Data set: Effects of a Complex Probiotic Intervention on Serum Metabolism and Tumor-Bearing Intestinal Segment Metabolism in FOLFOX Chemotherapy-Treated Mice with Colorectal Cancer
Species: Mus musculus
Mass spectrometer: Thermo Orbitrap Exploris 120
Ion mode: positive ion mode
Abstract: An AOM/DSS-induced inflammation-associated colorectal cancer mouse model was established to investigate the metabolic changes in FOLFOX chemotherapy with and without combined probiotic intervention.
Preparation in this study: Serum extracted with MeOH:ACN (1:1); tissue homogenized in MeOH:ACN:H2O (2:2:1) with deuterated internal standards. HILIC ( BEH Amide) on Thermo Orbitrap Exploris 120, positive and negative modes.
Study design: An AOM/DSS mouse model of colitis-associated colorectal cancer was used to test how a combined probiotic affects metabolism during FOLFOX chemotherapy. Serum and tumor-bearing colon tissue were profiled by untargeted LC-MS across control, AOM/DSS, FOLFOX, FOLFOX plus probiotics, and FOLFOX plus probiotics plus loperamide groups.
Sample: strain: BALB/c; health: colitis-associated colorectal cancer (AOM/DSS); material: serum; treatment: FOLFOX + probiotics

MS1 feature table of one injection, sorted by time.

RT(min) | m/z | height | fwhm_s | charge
1.44 | 226.082 | 1.1e6 | 6 | -
1.44 | 183.051 | 6.7e5 | 5 | -
1.44 | 440.373 | 2.2e5 | 14 | -
1.44 | 908.744 | 1.7e5 | 22 | -
1.44 | 494.324 | 1.5e5 | 6 | -
1.44 | 821.736 | 1.2e5 | 4 | -
1.44 | 996.415 | 1.2e5 | 8 | -
1.45 | 89.849 | 1.2e6 | 7 | -
1.45 | 89.514 | 1.0e6 | 5 | -
1.45 | 452.374 | 4.9e5 | 14 | 1
1.45 | 1036.078 | 2.5e5 | 19 | -
1.45 | 426.387 | 2.1e5 | 8 | -
1.45 | 880.065 | 1.0e5 | 8 | -
1.46 | 89.738 | 2.5e6 | 5 | -
1.46 | 807.562 | 7.9e5 | 11 | -
1.46 | 982.076 | 5.0e5 | 30 | -
1.46 | 87.044 | 2.7e5 | 4 | -
1.46 | 1032.084 | 2.2e5 | 30 | -
1.46 | 999.746 | 1.8e5 | 15 | -
1.46 | 981.410 | 1.7e5 | 9 | -
1.46 | 204.086 | 8.7e4 | 4 | -
1.47 | 610.184 | 4.9e5 | 60 | -
1.47 | 999.078 | 2.7e5 | 14 | -
1.47 | 86.175 | 2.1e5 | 11 | -
1.47 | 927.076 | 1.9e5 | 8 | -
1.47 | 929.074 | 1.2e5 | 7 | -
1.47 | 133.079 | 9.4e4 | 5 | -
1.49 | 831.637 | 1.8e6 | 13 | 1
1.49 | 90.186 | 6.8e5 | 3 | -
1.49 | 415.361 | 2.2e5 | 9 | -
1.49 | 1086.087 | 2.1e5 | 8 | -
1.49 | 980.744 | 2.0e5 | 10 | -
1.49 | 859.669 | 1.4e5 | 5 | -
1.49 | 500.055 | 1.3e5 | 10 | -
1.49 | 654.073 | 1.3e5 | 13 | -
1.49 | 86.287 | 1.1e5 | 7 | -
1.49 | 452.394 | 8.7e4 | 6 | -
1.50 | 801.589 | 1.7e5 | 11 | 1
1.50 | 822.655 | 1.7e5 | 20 | -
1.50 | 807.764 | 1.6e5 | 3 | -
1.50 | 202.918 | 9.8e4 | 9 | -
1.51 | 102.128 | 3.1e6 | 4 | -
1.51 | 176.078 | 3.5e5 | 6 | -
1.51 | 446.326 | 2.7e5 | 10 | -
1.51 | 979.414 | 1.4e5 | 22 | -
1.51 | 181.033 | 1.4e5 | 5 | -
1.51 | 191.081 | 1.2e5 | 5 | -
1.52 | 198.062 | 2.1e6 | 5 | 1
1.52 | 90.410 | 1.9e6 | 5 | -
1.52 | 89.290 | 4.0e5 | 11 | -
1.52 | 147.092 | 2.6e5 | 3 | -
1.52 | 808.740 | 2.6e5 | 11 | -
1.52 | 203.015 | 1.5e5 | 3 | -
1.52 | 608.390 | 1.2e5 | 15 | -
1.52 | 1194.591 | 1.0e5 | 4 | -
1.52 | 88.112 | 9.1e4 | 4 | -
1.53 | 90.521 | 1.1e6 | 5 | -
1.53 | 78.399 | 1.1e6 | 3 | -
1.53 | 780.609 | 1.0e6 | 12 | -
1.53 | 839.699 | 2.9e5 | 15 | 1
1.53 | 808.720 | 1.8e5 | 11 | -
1.53 | 825.589 | 1.5e5 | 6 | 1
1.53 | 162.066 | 1.3e5 | 5 | -
1.54 | 89.514 | 1.7e6 | 10 | -
1.54 | 116.045 | 9.6e5 | 5 | -
1.54 | 414.358 | 7.7e5 | 9 | -
1.54 | 821.653 | 3.4e5 | 20 | -
1.54 | 89.961 | 3.3e5 | 8 | -
1.54 | 828.607 | 2.4e5 | 11 | -
1.54 | 997.080 | 1.8e5 | 13 | -
1.54 | 823.664 | 1.1e5 | 6 | -
1.55 | 159.051 | 2.7e6 | 6 | 1
1.55 | 166.072 | 1.8e6 | 6 | 1
1.55 | 829.619 | 8.7e5 | 13 | 1
1.55 | 116.107 | 3.3e5 | 3 | -
1.55 | 819.638 | 3.3e5 | 11 | 1
1.55 | 412.342 | 2.8e5 | 8 | -
1.55 | 808.563 | 2.7e5 | 9 | -
1.55 | 849.626 | 2.2e5 | 9 | 1
1.55 | 846.597 | 2.2e5 | 14 | -
1.55 | 843.576 | 2.2e5 | 9 | -
1.55 | 205.086 | 1.5e5 | 19 | -
1.55 | 88.022 | 1.1e5 | 15 | -
1.56 | 835.666 | 2.6e6 | 13 | 1
1.56 | 89.849 | 1.9e6 | 9 | -
1.56 | 422.326 | 9.4e5 | 8 | 1
1.56 | 92.629 | 1.4e5 | 11 | -
1.56 | 313.139 | 1.3e5 | 5 | -
1.57 | 78.399 | 2.2e6 | 3 | -
1.57 | 779.606 | 1.9e6 | 11 | -
1.57 | 89.625 | 8.6e5 | 11 | -
1.57 | 827.603 | 4.4e5 | 13 | -
1.57 | 1088.084 | 3.3e5 | 5 | -
1.57 | 794.625 | 2.7e5 | 7 | 1
1.57 | 312.547 | 2.4e5 | 9 | -
1.57 | 985.071 | 1.7e5 | 9 | -
1.57 | 356.261 | 1.3e5 | 7 | -
1.57 | 74.060 | 1.0e5 | 7 | -
1.59 | 90.521 | 1.7e6 | 3 | -
1.59 | 825.684 | 4.1e5 | 10 | 1
1.59 | 805.720 | 2.2e5 | 11 | -
1.59 | 819.737 | 2.0e5 | 8 | -
1.59 | 712.568 | 1.8e5 | 8 | -
1.59 | 792.610 | 1.5e5 | 9 | -
1.59 | 341.008 | 1.0e5 | 5 | -
1.60 | 90.297 | 1.2e6 | 6 | -
1.60 | 271.092 | 7.2e5 | 6 | -
1.60 | 827.703 | 4.5e5 | 11 | 1
1.60 | 90.633 | 3.7e5 | 9 | -
1.60 | 1118.576 | 1.9e5 | 7 | -
1.60 | 472.555 | 1.8e5 | 9 | -
1.60 | 981.409 | 1.2e5 | 7 | -
1.61 | 81.066 | 9.6e5 | 3 | -
1.61 | 793.622 | 5.0e5 | 11 | -
1.61 | 851.637 | 3.3e5 | 9 | 1
1.61 | 443.058 | 1.9e5 | 9 | -
1.62 | 90.186 | 2.6e6 | 9 | -
1.62 | 78.175 | 9.1e5 | 4 | -
1.62 | 791.605 | 2.7e5 | 11 | -
1.62 | 88.853 | 2.6e5 | 9 | -
1.62 | 997.746 | 1.6e5 | 5 | -
1.62 | 1086.083 | 1.6e5 | 3 | -
1.62 | 744.550 | 1.6e5 | 9 | -
1.63 | 78.399 | 3.0e6 | 6 | -
1.63 | 78.511 | 1.3e6 | 6 | -
1.63 | 797.653 | 1.2e6 | 10 | 1
1.63 | 394.295 | 9.9e5 | 7 | 1
1.63 | 87.295 | 8.1e5 | 11 | -
1.63 | 87.407 | 3.7e5 | 10 | -
1.63 | 89.962 | 2.5e5 | 7 | -
1.63 | 86.847 | 1.7e5 | 9 | -
1.63 | 1088.749 | 1.3e5 | 5 | -
1.63 | 88.964 | 1.2e5 | 7 | -
1.63 | 86.959 | 8.2e4 | 3 | -
1.64 | 464.386 | 4.0e5 | 8 | 1
1.64 | 78.622 | 2.9e5 | 8 | -
1.64 | 706.513 | 2.0e5 | 8 | -
1.64 | 1086.752 | 1.7e5 | 17 | -
1.64 | 312.130 | 1.5e5 | 3 | -
1.64 | 364.552 | 1.1e5 | 7 | -
1.65 | 396.311 | 2.2e6 | 8 | -
1.65 | 81.290 | 1.8e6 | 3 | -
1.65 | 84.181 | 5.2e5 | 5 | -
1.65 | 130.065 | 3.6e5 | 5 | -
1.65 | 709.603 | 1.7e5 | 7 | -
1.65 | 927.077 | 1.4e5 | 3 | -
1.66 | 384.311 | 1.3e5 | 6 | -
1.66 | 177.066 | 1.3e5 | 5 | -
1.67 | 594.448 | 1.6e5 | 4 | -
1.67 | 90.055 | 1.6e5 | 18 | -
1.67 | 767.607 | 1.0e5 | 9 | -
1.69 | 79.008 | 8.2e5 | 5 | -
1.69 | 168.032 | 4.1e5 | 3 | -
1.69 | 606.449 | 1.8e5 | 6 | -
1.70 | 81.401 | 2.6e6 | 3 | -
1.70 | 81.177 | 2.1e6 | 3 | -
1.70 | 302.088 | 7.5e5 | 13 | -
1.70 | 128.071 | 4.7e5 | 11 | -
1.71 | 78.063 | 2.9e6 | 3 | -
1.71 | 751.575 | 2.5e6 | 3 | 1
1.71 | 767.543 | 2.4e6 | 4 | -
1.71 | 771.639 | 1.8e6 | 5 | 1
1.71 | 708.597 | 1.6e6 | 14 | -
1.71 | 80.842 | 1.5e6 | 3 | -
1.71 | 84.181 | 1.2e6 | 5 | -
1.71 | 835.605 | 1.0e6 | 2 | -
1.71 | 773.651 | 8.2e5 | 7 | -
1.71 | 87.071 | 7.9e5 | 8 | -
1.71 | 83.957 | 7.7e5 | 3 | -
1.71 | 397.314 | 5.9e5 | 8 | -
1.71 | 84.292 | 5.7e5 | 5 | -
1.71 | 342.264 | 4.9e5 | 2 | -
1.71 | 328.230 | 4.1e5 | 3 | -
1.71 | 82.623 | 3.0e5 | 2 | -
1.72 | 78.173 | 2.4e6 | 7 | -
1.72 | 298.114 | 1.3e6 | 4 | -
1.72 | 81.064 | 1.3e6 | 3 | -
1.72 | 81.513 | 1.0e6 | 5 | -
1.72 | 735.561 | 8.9e5 | 3 | -
1.72 | 358.295 | 6.9e5 | 6 | -
1.72 | 741.591 | 5.8e5 | 3 | -
1.72 | 118.032 | 3.9e5 | 15 | -
1.73 | 807.570 | 1.8e6 | 13 | -
1.73 | 1084.822 | 9.6e5 | 4 | -
1.73 | 781.547 | 7.5e5 | 3 | -
1.73 | 536.406 | 7.5e5 | 3 | -
1.73 | 713.558 | 7.1e5 | 7 | -
1.73 | 79.844 | 6.1e5 | 5 | -
1.73 | 176.146 | 5.6e5 | 7 | -
1.74 | 79.733 | 1.4e6 | 6 | -
1.74 | 392.279 | 7.3e5 | 5 | -
1.75 | 76.730 | 2.4e6 | 3 | -
1.75 | 1073.834 | 1.9e6 | 6 | 2
1.75 | 740.521 | 1.0e6 | 6 | -
1.75 | 761.627 | 8.1e5 | 5 | -
1.75 | 175.891 | 6.5e5 | 5 | -
1.75 | 432.280 | 5.7e5 | 7 | -
1.76 | 1065.850 | 2.7e6 | 6 | 2
1.76 | 692.568 | 2.7e6 | 7 | -
1.76 | 78.510 | 2.2e6 | 6 | -
1.76 | 176.019 | 2.1e6 | 6 | -
1.76 | 801.538 | 1.4e6 | 4 | -
1.76 | 175.896 | 1.3e6 | 7 | -
1.76 | 699.539 | 1.1e6 | 7 | -
1.76 | 175.641 | 4.2e5 | 3 | -
1.76 | 80.729 | 4.0e5 | 6 | -
1.77 | 721.541 | 1.0e6 | 6 | 2
1.77 | 1085.332 | 6.7e5 | 4 | -
1.78 | 76.730 | 2.8e6 | 3 | -
1.78 | 550.388 | 2.7e6 | 6 | -
1.78 | 739.511 | 2.5e6 | 8 | -
1.78 | 508.376 | 2.4e6 | 7 | 1
1.78 | 77.950 | 2.3e6 | 6 | -
1.78 | 75.061 | 2.2e6 | 4 | -
1.78 | 622.479 | 1.0e6 | 5 | -
1.78 | 356.280 | 5.0e5 | 5 | -
1.78 | 226.159 | 4.7e5 | 7 | -
1.78 | 175.766 | 4.6e5 | 5 | -
1.79 | 606.296 | 2.2e6 | 7 | -
1.79 | 727.516 | 1.7e6 | 5 | -
1.79 | 724.548 | 1.7e6 | 5 | -
1.79 | 687.542 | 1.5e6 | 7 | -
1.79 | 711.542 | 1.4e6 | 7 | -
1.79 | 634.482 | 1.4e6 | 4 | -
1.79 | 572.372 | 1.2e6 | 6 | -
1.79 | 976.239 | 1.1e6 | 3 | -
1.79 | 391.777 | 1.1e6 | 6 | -
1.79 | 151.032 | 7.7e5 | 3 | -
1.79 | 76.841 | 5.6e5 | 5 | -
1.79 | 131.091 | 5.2e5 | 5 | -
1.81 | 344.279 | 2.3e6 | 5 | 1
1.81 | 371.264 | 1.6e6 | 7 | 2
1.81 | 1135.668 | 1.2e6 | 5 | 1
1.81 | 632.947 | 1.2e6 | 3 | 2
1.81 | 1094.714 | 9.5e5 | 3 | -
1.81 | 283.173 | 8.6e5 | 4 | -
1.81 | 621.495 | 5.8e5 | 4 | -
1.81 | 835.605 | 5.1e5 | 3 | -
1.82 | 566.322 | 2.4e6 | 5 | -
1.82 | 494.360 | 2.1e6 | 5 | -
1.82 | 673.527 | 1.9e6 | 5 | 1
1.82 | 1111.674 | 1.9e6 | 5 | -
1.82 | 624.958 | 8.9e5 | 3 | -
1.82 | 582.422 | 6.0e5 | 3 | -
1.82 | 808.579 | 5.9e5 | 5 | -
1.82 | 122.071 | 5.6e5 | 8 | -
1.83 | 342.264 | 2.3e6 | 5 | -
1.83 | 831.693 | 2.1e6 | 7 | 1
1.83 | 116.415 | 1.8e6 | 3 | -
1.83 | 1131.828 | 1.7e6 | 3 | -
1.83 | 661.528 | 1.6e6 | 5 | 1
1.83 | 116.527 | 1.1e6 | 3 | -
1.83 | 1129.810 | 1.1e6 | 3 | -
1.83 | 713.497 | 7.6e5 | 3 | -
1.83 | 114.066 | 7.3e5 | 6 | -
1.83 | 116.191 | 7.3e5 | 3 | -
1.83 | 504.345 | 7.1e5 | 4 | -
1.83 | 1085.688 | 4.7e5 | 3 | -
1.83 | 274.274 | 4.7e5 | 3 | -
1.84 | 647.512 | 2.5e6 | 5 | 1
1.84 | 1003.710 | 2.4e6 | 3 | 1
1.84 | 1103.797 | 1.7e6 | 3 | 1
1.84 | 181.028 | 1.2e6 | 10 | -
1.84 | 827.663 | 9.3e5 | 6 | -
1.84 | 604.432 | 9.2e5 | 5 | -
1.84 | 502.327 | 8.9e5 | 4 | -
1.84 | 108.055 | 6.7e5 | 8 | -
1.84 | 565.329 | 5.0e5 | 3 | -
1.84 | 118.032 | 3.4e5 | 5 | -
1.85 | 751.462 | 2.9e6 | 3 | -
1.85 | 110.186 | 1.6e6 | 2 | -
1.85 | 1049.659 | 1.5e6 | 5 | -
1.85 | 1031.700 | 1.5e6 | 3 | -
1.85 | 158.012 | 8.7e5 | 8 | -
1.85 | 1101.782 | 8.3e5 | 3 | -
1.85 | 200.996 | 6.6e5 | 7 | -
1.85 | 999.679 | 6.5e5 | 3 | -
1.85 | 532.336 | 5.9e5 | 3 | -
1.85 | 1099.767 | 5.7e5 | 3 | -
1.86 | 102.128 | 2.8e6 | 8 | -
1.86 | 975.679 | 2.5e6 | 3 | 1
1.86 | 497.295 | 2.5e6 | 3 | -
1.86 | 1029.687 | 2.3e6 | 3 | 1
1.86 | 199.001 | 1.9e6 | 10 | -
1.86 | 228.098 | 1.5e6 | 3 | -
1.86 | 1037.657 | 1.3e6 | 3 | -
1.86 | 165.051 | 1.0e6 | 8 | -
1.86 | 749.446 | 1.0e6 | 3 | -
1.86 | 507.324 | 9.4e5 | 3 | -
1.86 | 1027.664 | 8.2e5 | 4 | -
1.86 | 600.401 | 7.7e5 | 3 | -
1.86 | 598.387 | 7.1e5 | 3 | -
1.86 | 803.662 | 6.9e5 | 4 | -
1.86 | 199.999 | 6.8e5 | 8 | -
1.86 | 1198.908 | 6.8e5 | 4 | -
1.86 | 548.310 | 6.4e5 | 3 | -
1.86 | 113.077 | 6.3e5 | 3 | -
1.86 | 100.039 | 4.8e5 | 5 | -
1.86 | 90.091 | 4.6e5 | 6 | -
1.86 | 158.972 | 4.3e5 | 4 | -
1.87 | 112.853 | 3.1e6 | 3 | -
1.87 | 829.679 | 2.9e6 | 7 | 1
1.87 | 1013.654 | 2.4e6 | 3 | 1
1.87 | 747.430 | 2.3e6 | 3 | 1
1.87 | 140.002 | 2.1e6 | 8 | -
1.87 | 961.662 | 1.8e6 | 3 | 1
1.87 | 566.416 | 1.7e6 | 4 | -
1.87 | 112.964 | 1.6e6 | 3 | -
1.87 | 594.308 | 1.4e6 | 3 | -
1.87 | 1038.661 | 1.3e6 | 3 | -
1.87 | 1029.627 | 1.2e6 | 3 | -
1.87 | 594.486 | 1.2e6 | 3 | -
1.87 | 1045.630 | 1.1e6 | 2 | -
1.87 | 578.330 | 8.8e5 | 3 | -
1.87 | 110.409 | 8.7e5 | 3 | -
1.88 | 464.312 | 1.9e6 | 4 | -
1.88 | 515.313 | 1.9e6 | 3 | -
1.88 | 997.625 | 1.7e6 | 3 | 1
1.88 | 184.077 | 1.3e6 | 5 | -
1.88 | 1077.689 | 1.3e6 | 5 | -
1.88 | 745.586 | 1.3e6 | 3 | 1
1.88 | 124.086 | 1.2e6 | 4 | -
1.88 | 1050.660 | 1.2e6 | 5 | 1
1.88 | 596.372 | 9.4e5 | 3 | -
1.88 | 554.390 | 8.0e5 | 3 | -
1.88 | 747.599 | 5.8e5 | 3 | -
1.88 | 279.159 | 4.2e5 | 5 | -
1.88 | 124.337 | 3.7e5 | 3 | -
1.89 | 274.183 | 1.9e6 | 3 | -
1.89 | 551.313 | 1.4e6 | 3 | -
1.89 | 1119.733 | 1.2e6 | 3 | -
1.89 | 1061.662 | 1.0e6 | 3 | -
1.89 | 115.520 | 9.1e5 | 3 | -
1.90 | 113.412 | 2.6e6 | 3 | -
1.90 | 480.307 | 1.5e6 | 3 | -
1.90 | 752.464 | 1.3e6 | 6 | -
1.90 | 1025.656 | 1.1e6 | 3 | -
1.90 | 127.516 | 7.1e5 | 3 | -
1.92 | 121.412 | 2.3e6 | 3 | -
1.92 | 582.425 | 2.0e6 | 4 | -
1.92 | 622.338 | 1.5e6 | 2 | -
1.92 | 1081.717 | 1.4e6 | 3 | -
1.92 | 316.248 | 1.1e6 | 3 | -
1.93 | 116.639 | 2.6e6 | 3 | -
1.93 | 118.634 | 2.4e6 | 3 | -
1.93 | 1059.730 | 2.1e6 | 3 | 1
1.93 | 705.554 | 2.1e6 | 3 | -
1.93 | 118.746 | 1.4e6 | 3 | -
1.94 | 131.094 | 2.1e6 | 5 | -
1.94 | 721.581 | 2.0e6 | 4 | -
1.94 | 131.218 | 1.7e6 | 3 | -
1.94 | 478.291 | 1.3e6 | 3 | -
1.94 | 98.619 | 1.1e6 | 3 | -
1.97 | 1037.656 | 1.8e6 | 3 | -
1.98 | 442.351 | 3.0e6 | 5 | 1
1.98 | 104.107 | 3.0e6 | 5 | -
1.98 | 124.336 | 1.2e6 | 3 | -
1.99 | 863.564 | 2.8e6 | 3 | -
1.99 | 601.516 | 2.7e6 | 3 | -
1.99 | 124.086 | 2.7e6 | 5 | -
1.99 | 124.210 | 2.4e6 | 4 | -
1.99 | 1015.161 | 1.4e6 | 4 | -
1.99 | 763.482 | 1.3e6 | 3 | -
1.99 | 110.521 | 1.1e6 | 3 | -
2.00 | 1002.658 | 2.9e6 | 3 | 2
2.00 | 496.620 | 2.7e6 | 5 | -
2.00 | 507.325 | 1.6e6 | 4 | -
2.00 | 170.245 | 1.5e6 | 3 | -
2.00 | 754.992 | 1.5e6 | 4 | -
2.00 | 1004.162 | 1.4e6 | 3 | -
2.00 | 578.331 | 1.4e6 | 3 | -
2.00 | 1001.654 | 1.2e6 | 3 | -
2.00 | 247.921 | 9.3e5 | 3 | -
2.01 | 515.312 | 2.8e6 | 4 | 2
2.01 | 1003.716 | 2.7e6 | 2 | -
2.01 | 594.307 | 2.2e6 | 4 | -
2.01 | 504.307 | 1.6e6 | 3 | -
2.01 | 464.312 | 1.5e6 | 2 | -
2.03 | 554.391 | 2.9e6 | 3 | -
2.03 | 786.402 | 1.5e6 | 5 | -
2.04 | 746.374 | 2.8e6 | 2 | -
2.04 | 582.320 | 2.4e6 | 2 | -
2.04 | 574.316 | 1.5e6 | 3 | -
2.04 | 138.043 | 1.1e6 | 7 | -
2.04 | 516.305 | 1.0e6 | 2 | -
2.04 | 500.277 | 9.7e5 | 2 | -
2.04 | 731.605 | 8.2e5 | 3 | -
2.05 | 786.600 | 2.5e6 | 7 | 1
2.05 | 480.344 | 2.0e6 | 3 | 1
2.05 | 504.343 | 1.7e6 | 3 | -
2.05 | 436.282 | 1.7e6 | 3 | -
2.05 | 562.326 | 1.6e6 | 4 | 1
2.05 | 540.366 | 1.4e6 | 3 | 1
2.05 | 313.273 | 1.1e6 | 3 | -
2.05 | 743.500 | 8.2e5 | 3 | -
2.05 | 547.357 | 6.9e5 | 4 | -
2.05 | 466.292 | 5.5e5 | 3 | -
2.05 | 921.591 | 4.8e5 | 3 | -
2.05 | 524.319 | 4.2e5 | 3 | -
2.05 | 614.485 | 2.2e5 | 9 | -
